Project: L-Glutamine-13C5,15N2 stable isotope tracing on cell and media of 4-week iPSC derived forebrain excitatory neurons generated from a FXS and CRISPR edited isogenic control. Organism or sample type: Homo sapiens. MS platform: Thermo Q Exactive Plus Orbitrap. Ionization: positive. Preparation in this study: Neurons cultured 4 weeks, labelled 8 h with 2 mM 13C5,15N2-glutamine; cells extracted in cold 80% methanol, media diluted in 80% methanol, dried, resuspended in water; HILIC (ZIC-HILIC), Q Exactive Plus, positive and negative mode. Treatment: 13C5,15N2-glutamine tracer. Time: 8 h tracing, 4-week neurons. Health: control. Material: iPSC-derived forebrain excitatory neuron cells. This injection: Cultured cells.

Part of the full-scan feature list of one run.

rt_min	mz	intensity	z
2.23	466.201	1.6e5	-
2.23	450.169	1.1e5	-
2.23	125.096	1.1e5	-
2.23	460.312	9.8e4	-
2.23	395.043	8.8e4	-
2.23	139.075	7.2e4	-
2.23	369.428	6.8e4	-
2.23	191.093	6.6e4	-
2.23	213.094	6.0e4	-
2.23	326.280	5.7e4	-
2.26	372.259	3.6e5	-
2.26	434.210	1.5e5	-
2.26	445.186	1.5e5	-
2.26	169.086	1.4e5	-
2.26	353.048	1.3e5	-
2.26	490.244	1.2e5	-
2.26	735.150	1.1e5	-
2.26	181.097	1.1e5	-
2.26	336.201	1.0e5	-
2.26	183.102	8.9e4	-
2.26	154.053	8.6e4	-
2.26	306.191	8.2e4	-
2.26	141.091	8.0e4	-
2.26	101.116	5.7e4	-
2.26	178.035	5.3e4	-
2.28	379.070	4.3e5	1
2.28	402.269	1.8e5	-
2.28	311.206	1.4e5	-
2.28	352.233	1.2e5	-
2.28	155.107	1.0e5	-
2.28	347.083	8.6e4	-
2.28	135.092	6.7e4	-
2.28	159.092	6.6e4	-
2.28	151.112	6.5e4	-
2.28	234.185	6.0e4	-
2.28	186.149	5.5e4	-
2.28	234.149	5.4e4	-
2.30	360.202	5.1e5	-
2.30	273.091	2.2e5	-
2.30	331.109	1.9e5	-
